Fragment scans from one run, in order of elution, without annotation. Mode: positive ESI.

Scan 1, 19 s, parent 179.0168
    (144.989,40)
    (150.948,65)
    (156.974,72)
    (157.012,57)
    (159.006,999)
    (161.003,47)
    (174.985,177)
    (175.987,48)

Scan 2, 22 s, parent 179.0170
    (147.007,58)
    (152.931,62)
    (156.975,138)
    (159.006,999)
    (160.007,76)
    (168.956,79)
    (174.984,217)

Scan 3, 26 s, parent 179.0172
    (148.002,71)
    (150.951,94)
    (156.973,134)
    (157.008,119)
    (159.006,999)
    (174.984,169)

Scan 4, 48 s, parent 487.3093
    (159.118,56)
    (337.254,60)
    (355.263,999)
    (356.266,307)
    (357.268,45)
    (373.278,56)
    (425.264,123)

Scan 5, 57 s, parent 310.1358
    (152.945,999)
    (153.946,54)
    (154.942,293)
    (156.938,57)
    (170.913,59)
    (170.955,802)
    (172.953,326)
    (172.994,43)
    (188.966,520)
    (190.962,175)
    (191.967,45)
    (206.977,55)
    (230.962,47)
    (232.951,40)
    (251.122,46)

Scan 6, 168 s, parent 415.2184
    (152.062,69)
    (165.069,38)
    (166.079,29)
    (167.086,53)
    (223.098,36)
    (228.094,55)
    (229.044,33)
    (233.040,32)
    (241.108,88)
    (247.050,59)
    (259.121,143)
    (319.198,91)
    (320.201,52)
    (337.203,626)
    (338.210,56)
    (341.094,999)
    (355.215,288)
    (356.216,82)

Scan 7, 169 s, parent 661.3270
    (321.135,27)
    (321.240,999)
    (322.243,231)
    (323.148,25)
    (324.154,19)
    (329.157,18)
    (340.245,18)
    (341.091,21)
    (343.221,36)
    (363.075,427)
    (364.083,65)
    (365.132,58)
    (659.393,21)

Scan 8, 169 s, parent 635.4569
    (181.080,27)
    (241.111,77)
    (259.122,89)
    (293.139,32)
    (293.172,56)
    (295.119,33)
    (295.156,67)
    (297.131,31)
    (319.196,109)
    (337.112,27)
    (337.207,346)
    (338.208,75)
    (339.240,26)
    (341.093,652)
    (342.096,31)
    (355.216,999)
    (356.219,200)
    (357.212,32)
    (373.229,111)
    (635.455,80)

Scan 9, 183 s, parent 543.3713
    (145.103,103)
    (147.119,65)
    (159.112,58)
    (171.118,80)
    (199.149,131)
    (201.164,60)
    (207.097,52)
    (211.149,110)
    (213.162,183)
    (227.142,140)
    (227.182,98)
    (239.188,54)
    (249.188,55)
    (319.243,67)
    (320.239,67)
    (337.255,186)
    (338.255,92)
    (411.326,999)
    (412.327,282)
    (429.336,131)
    (430.338,92)

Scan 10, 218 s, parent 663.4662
    (661.376,47)
    (663.469,999)

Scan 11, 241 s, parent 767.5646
    (253.175,36)
    (395.279,999)
    (396.284,249)
    (397.285,42)
    (765.527,129)

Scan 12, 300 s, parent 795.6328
    (181.084,58)
    (197.077,41)
    (265.103,90)
    (377.303,660)
    (378.307,429)
    (379.307,106)
    (382.148,41)
    (437.323,999)
    (438.327,787)
    (439.228,55)
    (439.275,45)
    (439.331,211)
    (440.281,62)
    (441.287,67)

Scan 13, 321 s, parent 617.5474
    (209.076,61)
    (291.939,67)
    (307.154,53)
    (310.310,293)
    (311.951,77)
    (331.957,111)
    (351.205,52)
    (393.970,194)
    (395.966,52)
    (413.978,112)
    (415.974,77)
    (451.331,66)
    (455.983,181)
    (457.984,60)
    (475.995,248)
    (477.990,332)
    (494.005,58)
    (540.006,999)
    (558.013,204)
    (615.460,92)
    (617.545,851)

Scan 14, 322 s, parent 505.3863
    (165.054,21)
    (219.099,76)
    (225.151,23)
    (317.210,33)
    (321.240,523)
    (322.244,136)
    (323.246,26)
    (324.248,24)
    (437.319,29)
    (502.384,53)
    (503.330,26)
    (503.404,47)
    (505.386,999)

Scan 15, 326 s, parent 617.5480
    (181.085,58)
    (197.078,64)
    (269.934,59)
    (281.137,50)
    (289.947,137)
    (291.938,105)
    (331.953,91)
    (333.949,56)
    (351.959,67)
    (369.186,50)
    (391.979,52)
    (393.974,175)
    (413.976,96)
    (415.974,115)
    (455.981,106)
    (475.992,190)
    (477.989,219)
    (540.005,623)
    (558.013,241)
    (615.424,68)
    (617.548,999)

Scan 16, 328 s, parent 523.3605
    (155.069,71)
    (181.088,46)
    (197.076,39)
    (269.135,338)
    (270.140,41)
    (279.117,42)
    (279.149,48)
    (307.192,35)
    (349.234,40)
    (391.284,181)
    (392.286,95)
    (463.305,50)
    (523.361,999)

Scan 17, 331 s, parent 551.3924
    (237.108,39)
    (261.111,31)
    (339.214,70)
    (353.230,119)
    (354.231,36)
    (363.254,64)
    (367.246,56)
    (377.267,82)
    (381.258,40)
    (391.278,33)
    (392.287,30)
    (395.275,107)
    (396.278,33)
    (409.290,112)
    (410.296,72)
    (515.353,31)
    (549.277,32)
    (549.406,38)
    (551.393,999)

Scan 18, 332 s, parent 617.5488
    (197.081,42)
    (248.926,37)
    (274.933,38)
    (287.944,49)
    (309.131,39)
    (327.149,57)
    (329.956,55)
    (331.953,76)
    (353.951,49)
    (354.944,37)
    (393.973,158)
    (413.973,90)
    (415.973,75)
    (453.256,36)
    (455.991,89)
    (457.981,43)
    (475.987,108)
    (477.988,239)
    (540.005,607)
    (558.009,172)
    (615.459,66)
    (617.549,999)

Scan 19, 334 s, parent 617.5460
    (181.084,53)
    (275.159,53)
    (289.945,55)
    (311.948,51)
    (323.150,41)
    (329.162,47)
    (331.952,56)
    (351.965,40)
    (353.957,42)
    (393.968,136)
    (413.977,77)
    (415.981,46)
    (455.989,155)
    (475.994,125)
    (477.989,247)
    (540.008,590)
    (558.017,250)
    (602.031,45)
    (615.460,85)
    (617.549,999)

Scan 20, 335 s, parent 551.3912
    (165.087,63)
    (197.080,90)
    (233.113,105)
    (237.108,88)
    (307.156,60)
    (317.206,105)
    (335.221,118)
    (367.243,73)
    (381.255,60)
    (391.277,63)
    (395.271,62)
    (409.291,78)
    (465.354,96)
    (466.284,68)
    (548.441,63)
    (551.391,999)

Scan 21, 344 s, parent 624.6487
    (312.327,999)
    (313.329,205)
    (314.334,24)
    (393.969,18)
    (413.979,11)
    (455.987,20)
    (475.993,19)
    (477.990,28)
    (540.005,63)
    (541.005,11)
    (558.015,25)
    (622.029,561)
    (623.031,113)

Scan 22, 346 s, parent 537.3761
    (155.070,43)
    (197.077,42)
    (209.080,43)
    (223.095,44)
    (237.140,36)
    (253.139,57)
    (255.118,48)
    (269.135,360)
    (270.142,59)
    (271.129,35)
    (291.129,34)
    (311.184,67)
    (405.299,386)
    (406.298,89)
    (451.344,34)
    (535.272,51)
    (535.325,40)
    (535.389,45)
    (537.378,999)

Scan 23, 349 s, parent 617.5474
    (181.079,17)
    (195.103,31)
    (197.076,18)
    (265.254,18)
    (269.932,21)
    (289.945,33)
    (290.924,21)
    (292.916,18)
    (331.958,18)
    (351.958,36)
    (393.974,43)
    (395.968,18)
    (413.980,50)
    (415.972,38)
    (455.986,35)
    (457.981,24)
    (475.989,54)
    (477.988,77)
    (540.006,225)
    (558.014,74)
    (615.473,59)
    (617.547,999)

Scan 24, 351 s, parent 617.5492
    (153.127,25)
    (197.075,31)
    (233.114,40)
    (247.129,31)
    (255.127,21)
    (290.925,17)
    (291.937,31)
    (293.136,19)
    (307.150,21)
    (317.205,62)
    (393.974,54)
    (413.978,40)
    (415.977,33)
    (416.956,25)
    (455.988,59)
    (475.993,26)
    (477.989,84)
    (540.006,229)
    (558.016,93)
    (559.459,19)
    (615.478,30)
    (617.547,999)

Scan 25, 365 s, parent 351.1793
    (149.130,111)
    (152.144,97)
    (153.126,78)
    (156.139,401)
    (166.162,168)
    (170.155,179)
    (184.172,279)
    (194.192,70)
    (198.188,94)
    (205.192,75)
    (212.202,192)
    (226.217,108)
    (247.244,104)
    (268.264,75)
    (268.304,89)
    (292.302,197)
    (293.302,145)
    (310.310,999)
    (311.317,71)
    (313.310,428)

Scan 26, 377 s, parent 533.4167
    (181.081,36)
    (193.085,39)
    (195.099,71)
    (197.081,35)
    (251.122,41)
    (321.240,111)
    (419.310,71)
    (531.390,999)
    (533.414,511)

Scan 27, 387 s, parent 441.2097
    (163.072,380)
    (181.084,775)
    (195.099,394)
    (209.078,999)
    (237.110,655)
    (239.094,390)
    (310.132,353)
    (311.146,417)
    (439.249,527)

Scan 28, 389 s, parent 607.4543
    (181.079,31)
    (195.103,23)
    (325.164,26)
    (335.226,34)
    (351.188,32)
    (353.231,179)
    (365.160,22)
    (377.268,33)
    (395.276,90)
    (396.282,25)
    (405.296,27)
    (409.296,59)
    (419.308,34)
    (423.311,33)
    (433.330,58)
    (437.322,26)
    (451.339,44)
    (465.361,28)
    (605.424,252)
    (605.486,37)
    (605.544,30)
    (607.454,999)

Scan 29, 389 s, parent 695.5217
    (205.119,22)
    (237.108,24)
    (353.158,26)
    (356.263,31)
    (374.280,24)
    (377.188,31)
    (381.189,36)
    (381.255,22)
    (408.420,33)
    (413.266,821)
    (414.271,167)
    (415.272,59)
    (426.431,94)
    (427.433,66)
    (431.276,74)
    (432.276,36)
    (562.425,22)
    (617.557,24)
    (693.353,29)
    (693.487,169)
    (695.522,999)

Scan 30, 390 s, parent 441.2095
    (193.081,644)
    (197.076,519)
    (223.092,346)
    (225.071,342)
    (237.109,999)
    (251.120,364)
    (255.122,364)
    (309.166,342)
    (438.415,364)
    (439.228,653)

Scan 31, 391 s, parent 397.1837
    (163.149,368)
    (164.081,320)
    (179.105,643)
    (209.078,999)
    (237.107,396)
    (264.126,364)
    (339.331,491)
    (395.174,344)
    (395.224,384)

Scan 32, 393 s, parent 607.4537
    (179.110,22)
    (197.080,26)
    (237.110,24)
    (239.160,27)
    (255.120,27)
    (269.135,30)
    (339.208,23)
    (351.181,21)
    (353.228,55)
    (377.269,43)
    (391.282,44)
    (395.277,116)
    (396.279,39)
    (405.294,33)
    (409.295,116)
    (410.297,49)
    (419.313,34)
    (423.308,119)
    (437.321,43)
    (438.321,23)
    (605.423,153)
    (607.454,999)

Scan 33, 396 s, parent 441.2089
    (146.116,999)
    (149.046,167)
    (177.091,134)
    (179.067,116)
    (181.049,123)
    (197.076,144)
    (209.079,221)
    (235.131,132)
    (237.107,430)
    (251.126,212)
    (255.127,164)
    (309.129,137)
    (381.187,134)
    (439.190,134)
    (439.228,141)

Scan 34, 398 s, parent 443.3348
    (182.086,34)
    (221.115,34)
    (237.114,35)
    (311.151,47)
    (312.329,114)
    (441.250,29)
    (443.334,999)

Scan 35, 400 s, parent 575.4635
    (181.084,43)
    (197.078,48)
    (247.131,34)
    (253.143,42)
    (255.120,55)
    (267.119,34)
    (321.241,500)
    (322.247,67)
    (361.203,39)
    (573.409,92)
    (573.482,75)
    (575.464,999)

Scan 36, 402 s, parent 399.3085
    (197.078,75)
    (209.077,60)
    (210.084,68)
    (237.112,52)
    (267.119,67)
    (309.203,48)
    (397.190,42)
    (397.217,52)
    (399.308,999)

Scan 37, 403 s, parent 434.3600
    (193.087,44)
    (223.095,41)
    (249.145,64)
    (377.205,39)
    (431.282,43)
    (432.354,54)
    (434.361,999)

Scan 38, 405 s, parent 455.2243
    (163.073,425)
    (179.103,500)
    (193.081,579)
    (197.078,420)
    (209.081,999)
    (221.111,516)
    (223.097,457)
    (235.134,542)
    (237.111,781)
    (253.106,414)
    (265.103,553)
    (309.133,414)
    (382.402,983)
    (455.223,590)

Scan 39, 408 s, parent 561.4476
    (181.083,642)
    (197.080,429)
    (209.080,511)
    (211.092,375)
    (237.105,475)
    (255.117,619)
    (267.122,371)
    (267.158,344)
    (283.119,362)
    (321.212,429)
    (377.236,389)
    (521.373,443)
    (558.483,574)
    (559.260,525)
    (559.327,714)
    (559.401,769)
    (559.434,999)
    (559.482,610)

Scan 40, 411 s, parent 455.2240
    (160.132,471)
    (179.071,364)
    (181.084,378)
    (193.085,878)
    (197.083,738)
    (209.078,999)
    (211.093,397)
    (237.110,495)
    (251.086,369)
    (251.125,831)
    (267.086,458)
    (295.116,392)
    (323.147,630)
    (325.160,490)
    (365.157,551)
    (452.429,364)
    (453.209,896)
    (453.248,723)
    (453.289,616)

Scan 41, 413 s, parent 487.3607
    (223.088,35)
    (431.344,34)
    (485.232,23)
    (485.327,30)
    (485.392,37)
    (487.361,999)

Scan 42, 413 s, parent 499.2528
    (164.079,335)
    (165.049,346)
    (181.084,862)
    (191.070,296)
    (193.084,274)
    (197.078,541)
    (223.092,454)
    (235.131,274)
    (237.109,999)
    (251.128,332)
    (253.100,371)
    (255.126,523)
    (269.136,382)
    (281.102,343)
    (293.175,364)
    (309.165,404)
    (423.189,328)
    (499.248,400)

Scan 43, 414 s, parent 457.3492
    (163.073,52)
    (179.072,42)
    (181.083,89)
    (197.077,69)
    (209.079,99)
    (457.350,999)

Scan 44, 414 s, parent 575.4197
    (181.082,33)
    (211.096,30)
    (221.115,26)
    (237.072,24)
    (237.109,29)
    (323.257,314)
    (324.264,29)
    (327.226,55)
    (335.237,24)
    (517.275,25)
    (573.402,67)
    (573.447,62)
    (575.414,999)

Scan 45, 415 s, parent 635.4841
    (211.129,21)
    (253.176,21)
    (309.203,18)
    (349.235,49)
    (363.252,23)
    (367.249,16)
    (381.260,49)
    (405.298,34)
    (419.315,32)
    (423.307,113)
    (424.313,38)
    (433.330,39)
    (437.320,70)
    (438.326,16)
    (451.340,56)
    (452.347,24)
    (465.319,35)
    (465.354,43)
    (466.363,20)
    (505.348,27)
    (633.455,92)
    (635.485,999)

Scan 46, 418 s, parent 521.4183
    (165.051,28)
    (193.084,28)
    (209.083,24)
    (211.128,27)
    (223.091,22)
    (235.136,31)
    (251.121,31)
    (293.140,22)
    (307.150,27)
    (463.225,28)
    (518.373,88)
    (519.299,42)
    (519.348,47)
    (521.418,999)

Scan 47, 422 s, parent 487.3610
    (163.075,36)
    (165.095,30)
    (177.091,34)
    (181.085,56)
    (195.100,127)
    (197.075,47)
    (207.100,30)
    (209.079,94)
    (253.102,41)
    (267.118,50)
    (283.112,38)
    (331.268,33)
    (485.274,37)
    (485.343,32)
    (487.360,999)

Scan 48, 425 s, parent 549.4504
    (165.051,101)
    (181.081,157)
    (193.081,166)
    (197.078,148)
    (235.096,111)
    (237.110,91)
    (255.251,100)
    (279.118,95)
    (298.346,150)
    (311.147,86)
    (363.257,93)
    (366.378,85)
    (379.181,103)
    (391.281,133)
    (491.270,95)
    (546.404,349)
    (547.386,475)
    (549.443,999)

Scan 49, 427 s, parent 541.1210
    (149.046,20)
    (150.043,9)
    (167.055,20)
    (169.052,15)
    (181.083,15)
    (209.081,12)
    (237.111,14)
    (239.094,9)
    (281.053,9)
    (281.136,9)
    (283.047,13)
    (299.061,34)
    (300.062,29)
    (301.059,56)
    (302.059,10)
    (303.057,18)
    (344.000,8)
    (346.972,14)
    (361.027,8)
    (417.036,21)
    (418.026,8)
    (541.121,999)

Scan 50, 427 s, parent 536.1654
    (147.066,114)
    (149.044,255)
    (150.046,62)
    (167.056,259)
    (223.063,92)
    (225.044,101)
    (239.096,127)
    (281.051,367)
    (282.052,94)
    (283.038,51)
    (299.061,999)
    (300.064,186)
    (301.058,118)
    (326.964,117)
    (344.975,184)
    (345.979,80)
    (359.026,106)
    (415.038,174)
    (416.038,75)
    (417.037,91)
    (503.112,51)
    (533.394,106)

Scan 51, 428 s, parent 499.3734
    (179.106,572)
    (181.079,868)
    (195.099,684)
    (197.080,637)
    (235.133,960)
    (237.108,578)
    (251.127,605)
    (253.102,585)
    (255.121,822)
    (313.169,539)
    (357.276,815)
    (369.185,552)
    (496.586,513)
    (497.278,572)
    (499.369,999)

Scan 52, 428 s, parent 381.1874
    (164.079,63)
    (169.047,47)
    (170.154,68)
    (179.102,81)
    (192.070,49)
    (193.084,100)
    (194.083,52)
    (209.078,114)
    (246.120,51)
    (249.112,54)
    (263.155,55)
    (295.152,74)
    (322.348,81)
    (323.149,72)
    (326.346,166)
    (340.358,999)
    (341.365,135)
    (379.143,79)
    (379.173,84)
    (381.191,58)

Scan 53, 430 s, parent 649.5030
    (225.145,18)
    (341.196,25)
    (352.358,161)
    (353.359,30)
    (377.270,38)
    (381.262,54)
    (382.266,19)
    (395.277,103)
    (396.277,28)
    (419.316,17)
    (433.331,23)
    (437.326,37)
    (447.348,33)
    (451.339,23)
    (461.358,29)
    (465.355,66)
    (466.355,17)
    (479.371,64)
    (480.377,19)
    (493.389,33)
    (647.423,19)
    (649.502,999)

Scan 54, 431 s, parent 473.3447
    (193.080,39)
    (209.074,40)
    (251.126,38)
    (471.330,67)
    (473.345,999)

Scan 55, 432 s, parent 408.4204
    (156.139,33)
    (177.088,30)
    (179.067,16)
    (181.083,25)
    (184.168,44)
    (186.183,14)
    (193.085,19)
    (209.083,16)
    (237.107,17)
    (251.124,16)
    (277.149,18)
    (347.223,16)
    (348.362,21)
    (349.195,23)
    (366.373,105)
    (408.422,999)

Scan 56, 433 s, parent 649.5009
    (183.105,17)
    (195.097,23)
    (239.160,20)
    (352.357,409)
    (353.361,100)
    (363.184,17)
    (381.262,62)
    (395.278,97)
    (419.313,27)
    (433.328,31)
    (437.323,77)
    (438.324,17)
    (451.337,40)
    (452.342,18)
    (465.356,59)
    (466.363,18)
    (475.378,17)
    (479.367,16)
    (507.403,48)
    (589.478,21)
    (647.445,24)
    (649.502,999)

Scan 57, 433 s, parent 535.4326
    (149.045,34)
    (179.106,37)
    (193.084,38)
    (209.078,34)
    (235.126,38)
    (237.115,39)
    (240.235,146)
    (241.235,75)
    (251.160,67)
    (253.263,34)
    (271.276,92)
    (277.135,33)
    (295.224,31)
    (307.156,36)
    (322.303,34)
    (336.327,62)
    (337.335,33)
    (532.392,243)
    (533.230,30)
    (533.352,79)
    (533.387,104)
    (535.435,999)

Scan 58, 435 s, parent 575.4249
    (165.091,13)
    (181.081,12)
    (183.062,12)
    (197.076,13)
    (251.125,25)
    (283.110,11)
    (293.172,169)
    (294.172,18)
    (295.151,16)
    (305.138,16)
    (307.190,20)
    (323.263,14)
    (405.296,12)
    (419.314,92)
    (420.325,12)
    (533.381,58)
    (534.383,46)
    (572.504,12)
    (573.392,21)
    (573.456,22)
    (575.421,999)

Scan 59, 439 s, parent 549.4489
    (193.085,78)
    (195.063,55)
    (209.076,81)
    (275.155,58)
    (357.277,115)
    (507.404,92)
    (546.410,220)
    (547.376,166)
    (547.408,233)
    (549.449,999)

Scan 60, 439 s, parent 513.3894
    (179.064,57)
    (181.081,110)
    (195.100,70)
    (197.077,68)
    (201.087,123)
    (209.081,76)
    (235.097,51)
    (248.163,235)
    (249.165,135)
    (253.111,50)
    (267.122,48)
    (294.138,46)
    (325.158,66)
    (357.276,999)
    (358.277,257)
    (359.287,59)
    (436.241,49)
    (510.310,456)
    (511.256,56)
    (511.313,197)
    (513.391,138)

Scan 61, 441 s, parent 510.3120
    (153.055,7)
    (154.052,9)
    (155.068,6)
    (181.084,11)
    (226.218,43)
    (248.165,590)
    (249.169,97)
    (250.172,11)
    (263.123,6)
    (267.118,7)
    (282.279,7)
    (325.163,7)
    (357.278,59)
    (371.291,15)
    (398.186,70)
    (399.192,29)
    (507.331,8)
    (508.572,8)
    (510.312,999)

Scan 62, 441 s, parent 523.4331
    (221.118,13)
    (235.100,12)
    (237.110,12)
    (237.146,14)
    (251.131,13)
    (277.138,17)
    (279.111,12)
    (293.132,13)
    (295.115,12)
    (307.155,26)
    (521.306,19)
    (523.434,999)

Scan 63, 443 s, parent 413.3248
    (147.118,51)
    (181.081,45)
    (209.082,46)
    (237.110,41)
    (340.356,84)
    (410.433,248)
    (411.439,193)
    (413.325,999)

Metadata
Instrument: maXis
Study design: Synthetic mixtures of acyl esters were made by esterification with fatty acids of different chain lengths and analysed by LC-MS/MS to create reference MS/MS spectra. These spectra support reverse metabolomics searches of public data. No biological comparison is designed.
Sample: method: LC-MS/MS, maXis Q-ToF, positive mode; run type: standard; material: synthetic acyl ester mixture with fatty acid C20:0
Title: Synthetic mixtures of acyl esters
